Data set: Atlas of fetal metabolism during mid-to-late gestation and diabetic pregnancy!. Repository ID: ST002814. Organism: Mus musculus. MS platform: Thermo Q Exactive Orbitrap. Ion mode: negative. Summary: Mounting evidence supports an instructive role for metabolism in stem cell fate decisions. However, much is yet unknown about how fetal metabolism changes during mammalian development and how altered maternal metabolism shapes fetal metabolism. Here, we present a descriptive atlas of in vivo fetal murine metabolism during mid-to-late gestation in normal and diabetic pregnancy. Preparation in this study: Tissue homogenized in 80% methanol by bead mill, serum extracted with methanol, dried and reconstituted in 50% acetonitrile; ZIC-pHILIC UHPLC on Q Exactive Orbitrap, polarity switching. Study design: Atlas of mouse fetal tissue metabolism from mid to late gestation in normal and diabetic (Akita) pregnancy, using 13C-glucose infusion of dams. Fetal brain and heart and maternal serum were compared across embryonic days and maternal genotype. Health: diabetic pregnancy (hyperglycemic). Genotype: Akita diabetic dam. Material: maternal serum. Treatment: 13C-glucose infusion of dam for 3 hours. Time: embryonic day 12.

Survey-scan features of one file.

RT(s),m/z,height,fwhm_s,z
510,422.0757,5.2e4,19,-
510,312.0065,4.8e4,25,-
510,407.0750,4.5e4,16,-
510,129.0015,4.5e4,22,-
510,661.0600,4.0e4,16,-
510,425.0859,4.0e4,13,-
510,425.1025,3.9e4,13,-
510,426.0200,3.8e4,13,-
510,386.0542,3.7e4,19,-
510,96.0075,3.5e4,96,-
510,293.9961,3.5e4,29,-
510,157.0488,3.3e4,90,-
510,232.0448,3.0e4,13,-
510,285.9883,2.8e4,16,-
510,129.0224,2.7e4,16,-
510,158.1251,2.2e4,80,-
510,450.9456,1.9e4,16,-
510,129.0365,1.7e4,19,-
513,87.0071,4.9e5,29,1
513,165.0388,2.5e5,29,1
513,122.0230,1.8e5,16,-
513,120.0107,1.3e5,19,-
513,147.0082,9.0e4,23,-
513,553.0734,8.3e4,16,-
513,212.0389,7.7e4,25,-
513,147.0747,7.0e4,26,-
513,190.9475,6.7e4,25,-
513,389.9833,4.9e4,25,-
513,521.0544,4.7e4,26,-
513,208.0449,3.4e4,22,-
513,204.0500,3.1e4,19,-
513,305.0978,2.7e4,39,-
513,196.0351,2.1e4,16,-
513,151.0416,1.9e4,19,-
513,90.0172,1.7e4,22,-
516,260.9975,1.9e5,16,-
516,99.0071,1.8e5,32,-
516,258.0371,1.3e5,16,-
516,175.0231,1.2e5,16,-
516,210.0270,8.5e4,13,-
516,152.9788,7.9e4,23,-
516,382.9937,7.5e4,26,-
516,545.1732,7.2e4,19,-
516,563.1838,6.2e4,19,-
516,174.0502,6.2e4,13,-
516,339.0552,6.1e4,23,-
516,184.9662,5.7e4,23,-
516,191.0088,5.4e4,19,-
516,213.0002,5.3e4,23,-
516,171.0395,5.2e4,16,-
516,168.0484,4.6e4,51,-
516,229.0920,4.3e4,23,-
516,129.0333,4.0e4,25,-
516,246.0146,3.7e4,16,-
516,293.0113,3.6e4,23,-
516,182.9736,3.5e4,42,-
516,238.1264,3.3e4,90,-
516,118.0395,2.8e4,45,-
516,161.0074,2.3e4,23,-
516,619.9896,2.2e4,16,-
516,527.0588,2.1e4,13,-
516,120.0649,1.9e4,33,-
516,154.9456,1.5e4,16,-
520,120.0277,3.3e5,13,-
520,185.0746,2.7e5,23,-
520,73.0279,1.9e5,19,-
520,253.0487,1.8e5,16,-
520,251.0023,1.4e5,13,-
520,429.9670,1.4e5,63,-
520,328.9793,1.2e5,13,-
520,147.0470,1.2e5,19,-
520,352.1441,1.0e5,23,-
520,357.1023,8.4e4,19,-
520,200.0314,7.7e4,13,-
520,364.9831,7.6e4,29,-
520,147.0221,6.8e4,22,-
520,147.0343,5.8e4,16,-
520,198.9527,4.9e4,32,-
520,169.0102,4.8e4,13,-
520,250.0058,4.2e4,13,-
520,147.0334,3.4e4,26,-
520,147.0036,2.9e4,19,-
520,123.0467,2.9e4,23,-
520,100.0104,2.8e4,26,-
520,274.0015,2.5e4,16,-
520,192.9713,2.5e4,19,-
520,291.1195,2.3e4,13,-
520,166.9557,2.3e4,13,-
520,184.0711,2.1e4,23,-
520,757.9993,2.1e4,16,-
520,160.9476,1.9e4,13,-
520,149.0533,1.8e4,13,-
523,183.0298,1.1e5,20,-
523,172.9563,1.0e5,26,-
523,259.0117,9.3e4,29,-
523,182.8990,7.7e4,33,-
523,375.1291,7.1e4,16,-
523,122.9658,6.3e4,19,-
523,116.0336,5.9e4,42,-
523,467.9556,5.8e4,26,-
523,117.0509,5.8e4,13,-
523,223.0443,5.6e4,13,-
523,103.0287,5.4e4,10,-
523,167.0560,5.3e4,96,-
523,335.1369,4.6e4,26,-
523,667.2054,3.9e4,16,-
523,276.9304,3.6e4,16,-
523,399.0217,3.5e4,35,-
523,431.0203,3.4e4,16,-
523,258.9196,3.3e4,19,-
523,375.0249,3.2e4,19,-
523,206.0451,3.1e4,19,-
523,250.0354,2.4e4,16,-
523,238.1071,2.1e4,42,-
523,540.1149,1.9e4,16,-
526,261.0716,4.5e5,17,1
526,398.1283,2.8e5,13,1
526,307.1497,2.7e5,17,1
526,239.0327,1.1e5,13,-
526,313.1699,8.6e4,17,-
526,239.1388,5.9e4,61,-
526,229.0452,5.1e4,13,-
526,116.9578,4.6e4,55,-
526,144.9738,4.1e4,90,-
526,310.1597,3.3e4,13,-
526,337.0306,2.4e4,13,-
530,144.9666,1.9e5,13,-
530,145.0064,1.5e5,13,-
530,145.0185,1.1e5,13,-
530,229.0104,8.5e4,20,-
530,196.0438,6.5e4,20,-
530,260.0876,6.4e4,13,-
530,184.9664,5.7e4,17,-
530,145.0050,4.8e4,13,-
530,101.0334,4.6e4,13,-
530,100.0387,2.6e4,67,-
530,355.0865,2.1e4,20,-
533,274.1397,3.1e5,13,1
533,335.0461,9.5e4,13,-
533,451.1236,8.6e4,13,-
533,237.9873,8.2e4,10,-
533,199.0539,5.0e4,26,-
536,334.8779,3.6e5,32,-
536,221.0585,2.9e5,16,1
536,307.0058,2.1e5,13,-
536,288.9954,1.8e5,16,-
536,432.8541,1.3e5,26,-
536,291.0108,1.3e5,13,-
536,170.9953,1.2e5,96,-
536,210.0062,1.0e5,13,-
536,130.9970,6.6e4,13,-
536,624.7994,5.0e4,19,-
540,194.9733,4.8e5,16,-
540,96.9710,4.5e5,13,-
540,194.9376,3.7e5,13,-
540,195.0153,3.3e5,13,-
540,96.9551,2.5e5,19,-
540,96.9614,2.1e5,19,-
540,96.9743,2.0e5,13,-
540,96.9636,1.9e5,19,-
540,178.9385,1.7e5,16,-
540,427.0047,1.6e5,45,-
540,308.0560,1.3e5,48,-
540,194.9952,1.2e5,16,-
540,176.9591,1.2e5,16,-
540,176.8717,1.1e5,13,-
540,78.9648,8.9e4,13,-
540,333.0576,8.6e4,16,-
540,196.8931,7.1e4,16,-
540,194.9607,6.4e4,16,-
540,78.9756,6.0e4,23,-
540,73.2306,5.6e4,13,-
540,152.0336,5.5e4,505,-
540,249.1483,2.4e4,83,-
543,586.8509,5.8e5,13,-
543,258.9904,4.5e5,20,1
543,158.9236,4.2e5,13,-
543,356.9669,3.8e5,16,1
543,220.8822,2.5e5,16,-
543,684.8276,2.3e5,13,-
543,122.9052,2.3e5,16,-
543,238.8929,2.2e5,13,-
543,118.9498,1.8e5,48,-
543,496.8602,1.7e5,13,-
543,318.8589,1.7e5,16,-
543,782.8041,1.5e5,13,-
543,300.8486,1.3e5,13,-
543,277.0318,1.2e5,13,-
543,182.9874,1.1e5,42,-
543,398.8839,1.1e5,19,-
543,398.8247,1.0e5,13,-
543,416.8353,8.9e4,13,-
543,336.8692,8.9e4,16,-
543,78.9387,8.6e4,13,-
543,880.7809,7.8e4,13,-
543,78.9495,7.5e4,16,-
543,136.9604,7.0e4,48,-
543,806.7489,5.7e4,13,-
543,904.7255,5.3e4,13,-
543,495.8642,4.3e4,13,-
543,902.7591,4.1e4,13,-
543,293.1746,2.5e4,77,-
543,111.0183,2.5e4,74,-
543,818.9099,2.4e4,13,-
543,134.9237,1.9e4,35,-
546,96.9798,2.5e5,23,-
546,608.8346,2.0e5,23,-
546,341.0859,1.5e5,16,1
546,328.9729,1.3e5,19,-
546,182.9347,1.2e5,58,-
546,706.8110,1.0e5,20,-
546,182.9954,8.3e4,26,-
546,96.9811,6.5e4,19,-
546,157.0126,5.7e4,16,-
546,487.0346,5.6e4,26,-
546,180.9504,4.8e4,45,-
546,526.8302,4.6e4,26,-
546,182.9296,3.5e4,61,-
546,722.7772,3.0e4,13,-
546,114.9564,2.4e4,65,-
546,750.7281,2.3e4,16,-
546,185.1532,1.7e4,58,-
549,230.9955,4.7e5,22,1
549,358.9825,3.9e5,19,1
549,238.9755,3.4e5,13,-
549,510.8584,3.3e5,26,-
549,288.0112,3.0e5,16,-
549,133.0056,3.0e5,19,-
549,133.0330,2.2e5,13,-
549,133.0221,2.1e5,16,-
549,133.9985,1.9e5,13,-
549,385.9876,1.6e5,16,-
549,133.0358,1.3e5,10,-
549,412.8674,1.2e5,29,-
549,510.8420,1.0e5,26,1
549,163.0232,1.0e5,19,-
549,135.0016,7.9e4,10,-
549,504.0084,6.8e4,29,-
549,336.9522,6.6e4,13,-
549,428.8538,5.9e4,29,-
549,804.7827,5.8e4,20,-
549,601.9849,5.7e4,26,-
549,233.9997,5.6e4,16,-
549,720.9340,5.2e4,26,-
549,172.0234,5.2e4,13,-
549,652.7526,5.1e4,20,-
549,730.7535,4.3e4,20,-
549,458.8506,4.0e4,29,-
549,330.8777,3.9e4,38,-
549,356.9979,3.3e4,16,-
549,186.1120,3.3e4,87,-
549,185.0801,2.6e4,55,-
549,250.1436,2.4e4,77,-
549,335.8778,2.1e4,26,-
553,71.0122,5.0e5,16,1
553,314.9038,4.8e5,35,-
553,133.0167,4.1e5,16,-
553,276.0235,2.3e5,13,-
553,133.0192,2.1e5,19,-
553,133.0209,2.0e5,13,-
553,510.9915,1.8e5,32,-
553,704.9570,1.3e5,22,1
553,72.9914,9.7e4,16,-
553,534.8014,9.1e4,29,-
553,632.7793,8.8e4,16,-
553,129.9985,8.2e4,19,-
553,532.8391,6.1e4,15,-
553,137.0232,5.6e4,16,-
553,272.9461,5.2e4,13,-
553,233.1533,5.1e4,99,-
553,295.0035,4.9e4,55,-
553,386.9690,4.6e4,23,-
553,630.8150,4.5e4,29,-
553,802.9330,4.0e4,23,-
553,622.9575,4.0e4,35,-
553,146.0230,4.0e4,55,-
553,154.9945,3.8e4,13,-
553,107.0484,2.7e4,45,-
553,88.0023,2.5e4,55,-
556,606.9803,2.1e5,26,1
556,252.9717,1.3e5,13,-
556,182.9710,9.2e4,87,-
556,454.8362,6.4e4,26,-
556,115.0340,6.4e4,16,-
556,316.9527,5.8e4,13,-
556,530.9517,5.3e4,45,-
556,553.0950,4.3e4,12,-
559,254.9120,4.8e5,45,-
559,216.9268,3.5e5,48,-
559,198.9162,7.8e4,45,-
559,726.9394,6.4e4,16,-
559,434.8617,6.2e4,22,-
559,236.9865,5.7e4,16,-
559,356.8598,5.6e4,22,-
559,336.8857,5.3e4,22,-
559,406.0323,4.7e4,38,-
559,644.9381,2.6e4,16,-
559,220.8982,2.6e4,19,-
559,135.0085,2.4e4,16,-
559,95.0032,2.0e4,22,-
559,388.9768,2.0e4,28,-
562,509.0034,2.6e5,32,1
562,628.9629,9.1e4,25,1
562,346.9913,8.8e4,22,-
562,189.0499,4.8e4,13,-
562,823.0635,3.4e4,22,-
562,232.9010,3.2e4,42,-
562,469.0271,3.2e4,13,-
562,314.8786,3.1e4,22,-
562,238.9089,2.9e4,19,-
562,244.9747,2.5e4,13,-
562,276.8938,2.5e4,22,-
562,378.8847,2.4e4,16,-
562,348.9966,2.3e4,25,-
562,402.9667,2.2e4,16,-
562,394.8441,2.0e4,16,-
562,220.1454,1.8e4,74,-
562,568.9702,1.7e4,19,-
562,112.0387,1.5e4,16,-
565,307.1497,3.9e5,16,1
565,174.9452,2.3e5,51,-
565,304.9900,1.6e5,19,-
565,261.0715,1.4e5,16,-
565,335.1557,1.2e5,16,1
565,313.1698,1.1e5,19,-
565,530.9856,1.1e5,25,1
565,293.1340,1.0e5,19,1
565,135.0694,7.6e4,16,-
565,346.9460,7.4e4,16,-
565,405.1260,7.3e4,16,-
565,135.0434,6.7e4,38,-
565,328.9356,6.0e4,13,-
565,359.0479,5.5e4,19,-
565,310.1598,4.6e4,16,-
565,207.0916,4.1e4,13,-
565,149.0073,3.9e4,13,-
565,341.1754,3.9e4,13,-
565,448.9855,3.4e4,25,-
565,313.1959,3.1e4,25,-
565,161.0074,3.0e4,22,-
565,299.1541,2.9e4,13,-
565,187.1070,2.9e4,13,-
565,426.9116,2.7e4,13,-
565,164.9534,2.7e4,74,-
565,546.9614,2.3e4,22,-
568,258.9766,2.0e5,13,-
568,289.1141,2.0e5,13,1
568,415.0345,1.5e5,13,-
568,139.0415,1.1e5,19,-
568,203.1022,1.0e5,16,-
568,210.0233,9.4e4,19,-
568,453.9812,9.2e4,16,-
568,138.0382,9.1e4,16,-
568,128.9836,6.9e4,13,-
568,213.0331,6.4e4,19,-
568,326.9717,6.3e4,19,-
568,312.9920,4.6e4,22,-
568,423.0204,4.3e4,13,-
568,228.9951,4.3e4,16,-
568,390.9524,3.2e4,16,-
568,272.9227,2.6e4,22,-
568,358.8849,2.5e4,25,-
568,552.9673,2.4e4,16,-
568,521.0715,2.4e4,13,-
568,643.0871,1.8e4,16,-
568,182.9825,1.8e4,16,-
568,182.9492,1.7e4,16,-
568,135.9433,1.6e4,19,-
571,356.0049,4.7e5,16,1
571,152.9846,1.5e5,16,-
571,433.0091,1.5e5,25,1
571,182.9367,1.2e5,51,-
571,177.4981,1.2e5,19,-
571,135.0458,7.9e4,19,-
571,182.9558,7.8e4,19,-
571,134.9860,6.4e4,22,-
571,135.0230,5.0e4,25,-
571,298.0447,4.3e4,13,-
571,184.9336,4.3e4,97,-
571,388.9641,4.2e4,16,-
571,207.0473,3.8e4,16,-
571,313.0706,3.6e4,25,-
571,648.0944,3.5e4,16,-
571,310.9867,3.5e4,19,-
571,182.9784,3.5e4,19,-
571,184.9883,3.2e4,28,-
571,206.9329,3.1e4,16,-
571,184.9520,2.8e4,19,-
571,252.9229,2.6e4,19,-
571,156.0002,1.5e4,13,-
575,523.0548,4.1e5,13,-
575,335.0333,1.7e5,19,-
575,432.9746,1.1e5,45,-
575,627.1102,7.3e4,25,1
575,725.0870,5.4e4,16,1
575,158.9422,4.1e4,22,-
575,80.9635,4.1e4,45,-
575,313.1072,3.5e4,19,-
575,543.0193,3.2e4,16,-
575,454.9918,2.5e4,16,-
